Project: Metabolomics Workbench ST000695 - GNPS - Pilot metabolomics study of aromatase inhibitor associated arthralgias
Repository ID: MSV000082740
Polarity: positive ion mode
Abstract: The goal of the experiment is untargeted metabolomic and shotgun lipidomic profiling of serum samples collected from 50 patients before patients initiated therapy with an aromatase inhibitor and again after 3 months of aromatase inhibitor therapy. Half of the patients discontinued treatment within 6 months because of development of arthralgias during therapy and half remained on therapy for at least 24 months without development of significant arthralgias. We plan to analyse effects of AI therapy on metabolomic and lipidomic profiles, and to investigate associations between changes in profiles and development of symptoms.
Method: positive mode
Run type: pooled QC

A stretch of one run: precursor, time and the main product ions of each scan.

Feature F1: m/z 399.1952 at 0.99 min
Mz <- c(83.051, 119.086, 120.085, 129.067, 147.079, 175.016, 199.074, 227.045, 235.147, 256.955, 283.107, 287.066, 296.292, 299.160, 338.966, 343.132, 399.194)
y <- c(6, 18, 2, 2, 3, 6, 3, 12, 5, 5, 3, 16, 3, 4, 9, 100, 67)

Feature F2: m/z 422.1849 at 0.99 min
Mz <- c(175.014, 195.034, 227.046, 231.087, 293.033, 349.096, 405.158, 422.187)
y <- c(10, 3, 4, 3, 23, 94, 100, 36)

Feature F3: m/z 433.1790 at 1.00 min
Mz <- c(107.086, 119.086, 120.089, 133.065, 134.067, 135.080, 136.084, 281.137, 282.141, 398.201, 416.216, 433.176)
y <- c(3, 33, 19, 14, 7, 14, 8, 12, 22, 2, 100, 4)

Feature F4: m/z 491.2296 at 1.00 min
Mz <- c(59.063, 145.099, 195.031, 261.182, 293.172, 432.229, 473.354, 474.265, 491.231)
y <- c(22, 1, 1, 2, 3, 4, 9, 4, 100)

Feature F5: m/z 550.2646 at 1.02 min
Mz <- c(105.069, 119.054, 129.051, 129.058, 133.069, 184.074, 265.108, 265.119, 385.173, 393.080, 421.084, 428.039, 449.147, 473.146, 477.177, 490.182, 490.307, 494.204, 505.225, 515.366, 515.386, 533.147, 533.168, 533.205, 533.246, 533.264, 533.380, 533.409)
y <- c(22, 5, 8, 9, 5, 4, 10, 8, 24, 43, 10, 13, 78, 10, 19, 10, 10, 43, 100, 19, 12, 18, 11, 29, 11, 4, 18, 4)

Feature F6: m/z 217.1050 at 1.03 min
Mz <- c(54.992, 55.021, 55.059, 57.936, 83.048, 98.975, 101.062, 111.047, 114.923, 115.966, 127.078, 128.063, 133.971, 133.981, 141.065, 155.072, 157.969, 157.979, 158.011, 173.085, 175.985, 199.099, 217.109)
y <- c(11, 2, 17, 5, 9, 27, 24, 36, 7, 14, 5, 9, 5, 7, 6, 65, 6, 2, 8, 65, 27, 7, 100)

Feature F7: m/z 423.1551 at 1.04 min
Mz <- c(85.029, 149.028, 284.015, 289.150, 293.033, 294.032, 346.022, 349.097, 350.103, 363.280, 405.156, 406.160, 423.156)
y <- c(1, 1, 1, 1, 2, 2, 4, 2, 8, 1, 2, 14, 100)

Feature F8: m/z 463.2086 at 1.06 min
Mz <- c(59.063, 116.967, 118.070, 119.086, 120.094, 147.021, 195.027, 195.040, 224.170, 227.018, 257.042, 342.997, 353.189, 403.207, 418.224, 422.178, 433.183, 433.194, 445.314, 445.340, 463.213)
y <- c(19, 1, 1, 3, 1, 1, 1, 4, 3, 1, 2, 4, 2, 1, 9, 7, 5, 3, 1, 10, 100)

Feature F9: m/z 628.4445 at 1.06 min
Mz <- c(149.023, 197.191, 230.247, 231.246, 277.214, 281.250, 297.247, 299.255, 313.142, 315.148, 315.264, 330.248, 415.247, 547.467, 557.472, 566.293, 567.268, 575.459, 593.475, 611.432, 611.484, 617.177, 628.453)
y <- c(2, 6, 61, 6, 11, 7, 6, 3, 5, 1, 4, 1, 2, 2, 2, 2, 2, 3, 13, 8, 2, 1, 100)

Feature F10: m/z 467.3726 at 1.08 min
Mz <- c(59.065, 133.063, 159.114, 195.039, 239.155, 272.254, 273.256, 279.227, 281.244, 289.223, 307.226, 316.094, 319.234, 337.222, 343.273, 365.172, 385.344, 394.080, 399.201, 403.341, 403.363, 407.161, 413.338, 431.350, 432.315, 449.360, 450.183, 467.368)
y <- c(8, 8, 6, 7, 6, 15, 16, 24, 9, 6, 7, 12, 11, 6, 15, 8, 14, 12, 6, 6, 13, 26, 42, 73, 19, 51, 17, 100)

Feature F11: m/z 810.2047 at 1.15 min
Mz <- c(397.201, 557.162, 616.174, 810.200)
y <- c(16, 3, 100, 90)

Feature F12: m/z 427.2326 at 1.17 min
Mz <- c(59.063, 101.058, 119.087, 209.114, 232.990, 315.176, 367.205, 395.191, 410.222, 410.305, 427.236)
y <- c(26, 3, 2, 4, 1, 8, 4, 1, 12, 5, 100)

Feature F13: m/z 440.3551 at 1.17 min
Mz <- c(59.049, 71.090, 85.104, 87.047, 89.060, 115.076, 119.088, 133.085, 141.163, 151.097, 177.097, 177.113, 185.191, 211.108, 229.217, 239.151, 283.176, 289.144, 363.233, 377.303, 379.307, 405.279, 423.214, 423.233, 423.328, 440.355)
y <- c(2, 2, 1, 5, 11, 2, 2, 7, 1, 1, 1, 6, 3, 1, 3, 2, 34, 2, 1, 3, 1, 4, 4, 10, 55, 100)

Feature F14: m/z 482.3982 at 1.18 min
Mz <- c(86.098, 89.062, 125.002, 133.086, 177.121, 184.074, 223.168, 279.226, 279.239, 281.050, 283.168, 283.183, 293.252, 305.224, 401.341, 405.333, 411.333, 419.345, 429.083, 429.331, 447.347, 464.316, 464.335, 465.123, 465.292, 465.333, 465.366, 482.399)
y <- c(4, 4, 15, 3, 5, 100, 3, 3, 6, 5, 6, 17, 4, 4, 28, 3, 18, 8, 4, 46, 35, 8, 3, 3, 4, 6, 38, 46)

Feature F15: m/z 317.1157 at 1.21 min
Mz <- c(59.062, 83.083, 98.976, 98.987, 123.116, 136.928, 151.144, 194.971, 246.228, 256.962, 264.239, 274.972, 282.252, 300.261, 317.116)
y <- c(1, 4, 2, 1, 1, 2, 2, 1, 8, 6, 7, 5, 31, 10, 100)

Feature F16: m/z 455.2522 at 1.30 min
Mz <- c(59.063, 59.086, 119.090, 149.033, 195.033, 275.188, 367.365, 374.991, 401.341, 419.356, 455.255)
y <- c(64, 1, 4, 2, 4, 2, 4, 3, 12, 5, 100)

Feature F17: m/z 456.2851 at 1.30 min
Mz <- c(59.063, 60.058, 60.069, 98.097, 119.088, 135.076, 156.140, 207.097, 207.179, 217.189, 235.211, 239.146, 267.231, 279.235, 281.252, 375.330, 403.333, 420.359, 421.271, 421.327, 439.234, 439.268, 439.319, 439.336, 456.289)
y <- c(28, 1, 5, 3, 2, 2, 23, 4, 3, 9, 4, 1, 3, 3, 4, 5, 7, 7, 3, 9, 4, 7, 8, 12, 100)

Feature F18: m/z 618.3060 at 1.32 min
Mz <- c(104.108, 119.085, 184.072, 296.060, 319.200, 337.198, 343.185, 424.342, 439.197, 443.176, 443.190, 455.190, 473.180, 473.194, 499.212, 500.154, 502.259, 502.289, 520.338, 558.286, 559.171, 618.304)
y <- c(4, 1, 1, 1, 6, 1, 1, 16, 1, 1, 1, 6, 1, 1, 4, 1, 7, 1, 3, 15, 1, 100)

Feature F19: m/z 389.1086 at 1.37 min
Mz <- c(116.968, 134.978, 149.045, 152.987, 195.036, 207.031, 223.064, 225.047, 265.018, 281.053, 297.082, 371.054)
y <- c(24, 5, 3, 2, 100, 6, 9, 2, 2, 8, 5, 16)

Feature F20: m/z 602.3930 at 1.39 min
Mz <- c(104.108, 184.073, 526.327, 544.339, 602.390)
y <- c(4, 10, 4, 100, 9)

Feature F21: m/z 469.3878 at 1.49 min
Mz <- c(95.087, 133.105, 147.118, 159.114, 163.143, 167.141, 169.124, 175.151, 177.164, 249.216, 253.192, 263.233, 291.233, 303.258, 305.256, 309.255, 317.242, 317.291, 331.337, 349.172, 349.346, 359.291, 367.355, 397.348, 415.358, 433.367, 451.383, 469.391)
y <- c(3, 3, 4, 4, 4, 4, 3, 5, 4, 4, 4, 6, 27, 4, 5, 5, 3, 7, 7, 6, 8, 4, 16, 12, 82, 92, 11, 100)

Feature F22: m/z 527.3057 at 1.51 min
Mz <- c(59.063, 101.060, 104.111, 105.068, 133.087, 162.947, 184.081, 195.036, 219.172, 240.095, 295.192, 319.192, 327.215, 328.200, 337.273, 386.287, 455.184, 467.119, 467.136, 467.192, 467.214, 468.275, 492.404, 520.326)
y <- c(100, 3, 23, 5, 4, 6, 15, 9, 12, 6, 6, 9, 16, 15, 9, 10, 3, 8, 3, 3, 5, 25, 19, 3)

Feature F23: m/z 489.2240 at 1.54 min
Mz <- c(59.062, 105.071, 119.049, 119.079, 195.040, 249.103, 273.182, 369.170, 436.383, 489.228)
y <- c(20, 22, 7, 1, 13, 6, 2, 4, 6, 100)

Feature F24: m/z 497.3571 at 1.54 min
Mz <- c(86.098, 125.000, 184.074, 185.077, 479.331)
y <- c(3, 5, 100, 29, 7)

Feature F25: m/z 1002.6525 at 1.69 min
Mz <- c(104.108, 184.075, 459.247, 478.330, 496.343, 497.339, 510.354, 518.317, 534.297, 754.985, 755.014, 991.669, 992.649, 1002.654)
y <- c(1, 2, 2, 3, 15, 2, 2, 7, 3, 3, 1, 41, 1, 100)

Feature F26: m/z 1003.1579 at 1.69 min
Mz <- c(104.105, 184.075, 459.245, 460.251, 478.316, 478.331, 496.336, 497.346, 510.345, 518.325, 519.308, 519.331, 754.995, 755.483, 925.542, 991.672, 992.668, 993.677, 999.931, 1003.156)
y <- c(1, 1, 1, 1, 1, 1, 8, 2, 1, 5, 1, 1, 1, 1, 1, 15, 13, 1, 2, 100)

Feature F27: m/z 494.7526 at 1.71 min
Mz <- c(104.108, 117.010, 133.090, 147.019, 165.023, 165.034, 183.038, 184.074, 229.006, 300.278, 300.289, 300.308, 375.165, 395.227, 421.245, 435.161, 435.178, 436.175, 441.373, 453.175, 463.774, 472.773, 477.208, 477.242, 477.318, 477.383, 478.330)
y <- c(46, 17, 22, 4, 16, 4, 17, 100, 98, 11, 50, 17, 6, 13, 59, 65, 79, 7, 61, 20, 7, 14, 54, 21, 7, 21, 21)

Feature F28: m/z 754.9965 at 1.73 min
Mz <- c(104.108, 184.074, 459.245, 478.330, 496.338, 497.340, 510.350, 518.319, 519.320, 754.989)
y <- c(6, 8, 28, 7, 83, 2, 2, 100, 3, 40)

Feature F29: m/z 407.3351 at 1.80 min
Mz <- c(59.065, 89.063, 109.101, 133.085, 149.025, 155.009, 177.102, 177.113, 195.035, 207.036, 208.035, 223.061, 224.063, 239.148, 247.163, 282.055, 286.979, 287.008, 297.086, 298.075, 308.209, 326.228, 347.192, 354.273, 362.260, 371.296, 390.107, 390.286)
y <- c(8, 23, 10, 22, 23, 14, 6, 9, 6, 6, 27, 6, 35, 100, 7, 14, 7, 7, 17, 7, 20, 33, 29, 32, 33, 24, 15, 24)

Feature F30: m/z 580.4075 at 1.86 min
Mz <- c(104.108, 184.074, 504.344, 522.355, 580.407)
y <- c(3, 12, 6, 100, 11)
